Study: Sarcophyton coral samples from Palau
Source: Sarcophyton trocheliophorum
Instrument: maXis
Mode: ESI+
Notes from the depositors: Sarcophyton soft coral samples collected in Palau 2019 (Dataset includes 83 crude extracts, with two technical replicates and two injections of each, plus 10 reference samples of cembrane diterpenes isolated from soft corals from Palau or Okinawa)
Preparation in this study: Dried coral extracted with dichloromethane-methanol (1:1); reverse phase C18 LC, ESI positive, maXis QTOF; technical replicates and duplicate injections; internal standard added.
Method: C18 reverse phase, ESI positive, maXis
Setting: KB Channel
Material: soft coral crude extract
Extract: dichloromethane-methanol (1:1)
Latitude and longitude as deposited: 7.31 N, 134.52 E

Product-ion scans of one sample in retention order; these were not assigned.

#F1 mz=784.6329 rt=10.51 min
**major (25-100%)** 276.2550, 586.5547
**minor (0-25%)** 259.2271, 260.2314, 277.2580, 294.2675, 328.3108, 424.3737, 587.5563, 588.5679, 604.5660, 605.5675, 766.6208, 767.6259

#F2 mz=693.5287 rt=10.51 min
**major (25-100%)** 693.5287
**minor (0-25%)** 317.2366, 335.2495, 353.2209, 411.2641, 412.2721, 633.5377, 690.5008, 691.4682, 691.5243, 691.5623

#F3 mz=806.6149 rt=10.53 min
**major (25-100%)** 806.6147
**minor (0-25%)** 496.3237, 739.5927, 803.5925, 804.2039, 804.5597, 804.6060

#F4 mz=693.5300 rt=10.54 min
**major (25-100%)** 693.5295
**minor (0-25%)** 163.0899, 253.1956, 317.2331, 355.1784, 411.2657, 412.2685, 560.4990, 633.5133, 690.4996, 690.5569, 691.4600, 691.4974, 691.5433

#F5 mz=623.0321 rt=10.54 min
**major (25-100%)** 477.9844, 540.0033, 558.0135, 623.0314
**minor (0-25%)** 331.9440, 351.9525, 393.9638, 413.9680, 415.9685, 455.9818, 475.9901, 541.0058, 619.5298, 620.5299

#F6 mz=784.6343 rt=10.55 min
**major (25-100%)** 276.2550, 277.2572, 586.5542
**minor (0-25%)** 259.2262, 294.2688, 328.3134, 424.3734, 587.5581, 588.5672, 604.5681, 605.5671, 766.6177, 781.5417, 782.5729

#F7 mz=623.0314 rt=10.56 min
**major (25-100%)** 477.9868, 540.0031, 558.0163, 623.0314
**minor (0-25%)** 351.9510, 363.2799, 393.9632, 413.9710, 415.9643, 455.9860, 475.9907, 541.0035, 619.5261, 620.5275

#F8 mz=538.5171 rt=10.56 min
**major (25-100%)** 264.2546
**minor (0-25%)** 252.2536, 253.2581, 256.2487, 265.2582, 266.2624, 282.2664, 283.2700, 490.4942, 502.5004, 520.5083

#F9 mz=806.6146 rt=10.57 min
**major (25-100%)** 806.6159
**minor (0-25%)** 123.0174, 228.1767, 315.1830, 340.2155, 358.2286, 389.1794, 738.5707, 739.5616, 803.5906, 803.6222, 804.2132, 804.6082, 804.8727

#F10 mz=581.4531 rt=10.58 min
**major (25-100%)** 579.4382, 581.4501
**minor (0-25%)** 179.1227, 264.2536, 282.2697, 323.1867, 324.1942, 325.2037, 326.2081, 327.1830, 578.4371, 578.5142, 578.5886, 579.3413

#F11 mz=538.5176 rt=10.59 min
**major (25-100%)** 264.2545
**minor (0-25%)** 252.2523, 253.2586, 256.2490, 265.2575, 266.2610, 282.2666, 283.2686, 520.5042

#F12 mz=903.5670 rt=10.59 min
**major (25-100%)** 538.2545, 565.2458, 625.2662, 626.2701, 885.5549, 903.5662
**minor (0-25%)** 503.2461, 537.2444, 539.2569, 566.2440, 581.2797, 607.2561, 624.2608, 886.5629

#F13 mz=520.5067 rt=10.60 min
**major (25-100%)** 264.2546
**minor (0-25%)** 95.0551, 181.0606, 221.1009, 235.0787, 252.2516, 253.2593, 265.2585, 282.2692, 283.2709, 502.4936, 517.3708, 518.3630, 518.4503

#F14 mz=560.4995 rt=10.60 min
**major (25-100%)** 560.4991
**minor (0-25%)** 147.0942, 152.1240, 169.0650, 302.2672, 303.1875, 305.1896, 306.2433, 389.2931, 431.3586, 542.4923, 557.4502, 558.4503, 558.5126

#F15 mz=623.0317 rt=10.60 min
**major (25-100%)** 477.9838, 540.0043, 623.0317
**minor (0-25%)** 289.9339, 331.9411, 393.9627, 413.9713, 415.9660, 455.9861, 475.9900, 541.0084, 558.0164, 619.5231, 620.5242

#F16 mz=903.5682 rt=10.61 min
**major (25-100%)** 538.2553, 565.2425, 607.2491, 625.2665, 626.2702, 885.5571, 903.5692
**minor (0-25%)** 503.2415, 537.2462, 539.2548, 566.2441, 608.2626, 627.2703, 886.5638

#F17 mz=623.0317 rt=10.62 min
**major (25-100%)** 540.0035, 558.0151, 623.0310
**minor (0-25%)** 331.9439, 351.9512, 393.9622, 413.9694, 415.9660, 455.9821, 475.9867, 477.9822, 541.0074, 619.5209, 620.5285

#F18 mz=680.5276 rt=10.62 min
**major (25-100%)** 424.2805, 616.5285, 680.5271
**minor (0-25%)** 360.2793, 361.2851, 362.2942, 383.2512, 399.2469, 425.2832, 426.2796, 545.4919, 617.5284, 677.4536, 678.4567

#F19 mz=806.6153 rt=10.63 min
**major (25-100%)** 806.6146
**minor (0-25%)** 90.9455, 161.1105, 336.1279, 340.2107, 358.2208, 490.3417, 553.3877, 723.5554, 737.5743, 739.5800, 803.5863, 804.5775, 804.6141

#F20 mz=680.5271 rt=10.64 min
**major (25-100%)** 424.2806, 616.5281, 680.5286
**minor (0-25%)** 360.2796, 361.2825, 362.2943, 399.2427, 425.2852, 545.4956, 617.5309, 677.4571, 677.5244, 678.4631, 678.5386

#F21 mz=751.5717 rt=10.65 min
**major (25-100%)** 751.5718
**minor (0-25%)** 355.1818, 469.3110, 497.3550, 555.4029, 556.4039, 616.5190, 617.5150, 665.5161, 685.5377, 748.5536, 748.6129, 749.5035, 749.5599

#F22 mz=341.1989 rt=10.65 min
**major (25-100%)** 341.1983
**minor (0-25%)** 95.0206, 111.0509, 220.2382, 296.3253, 297.3288, 339.1820

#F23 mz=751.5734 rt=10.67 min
**major (25-100%)** 751.5726
**minor (0-25%)** 347.2075, 387.2789, 469.3105, 470.3217, 515.3695, 748.5554, 749.5588

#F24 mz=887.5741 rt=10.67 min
**major (25-100%)** 591.2593, 592.2604, 609.2709, 887.5731
**minor (0-25%)** 531.2378, 532.2389, 549.2476, 559.2348, 593.2643, 608.2630, 610.2730, 869.5659, 870.5672, 884.6338

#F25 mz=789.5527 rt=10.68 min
**major (25-100%)** 789.5519
**minor (0-25%)** 217.0702, 235.0802, 279.0746, 280.0762, 297.0831, 353.1516, 617.4056, 618.4056, 677.4238, 729.5329, 730.5355, 786.5911, 787.5950

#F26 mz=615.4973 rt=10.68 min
**major (25-100%)** 615.4969
**minor (0-25%)** 198.1285, 249.0903, 252.2512, 267.1027, 276.2542, 289.1637, 294.2708, 312.2869, 357.2317, 360.2167, 612.4625, 612.5211, 613.4747

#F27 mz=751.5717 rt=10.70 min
**major (25-100%)** 751.5721
**minor (0-25%)** 347.2098, 363.1873, 387.2751, 389.2955, 469.3112, 470.3208, 597.4446, 667.5223, 685.5485, 748.5820, 749.5626

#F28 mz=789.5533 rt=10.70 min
**major (25-100%)** 789.5516
**minor (0-25%)** 207.0853, 233.0664, 279.0741, 280.0791, 297.0839, 353.1478, 617.4045, 618.4089, 677.4256, 729.5291, 730.5348, 786.5898, 787.5910

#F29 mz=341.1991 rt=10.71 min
**major (25-100%)** 339.1804, 341.1997
**minor (0-25%)** 107.0575, 135.0926, 135.9444, 204.0446, 297.3170

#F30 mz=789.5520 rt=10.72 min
**major (25-100%)** 789.5504
**minor (0-25%)** 233.0639, 235.0800, 251.0783, 261.0592, 279.0739, 280.0759, 297.0823, 617.4050, 677.4190, 729.5317, 730.5336, 786.5840, 787.5900
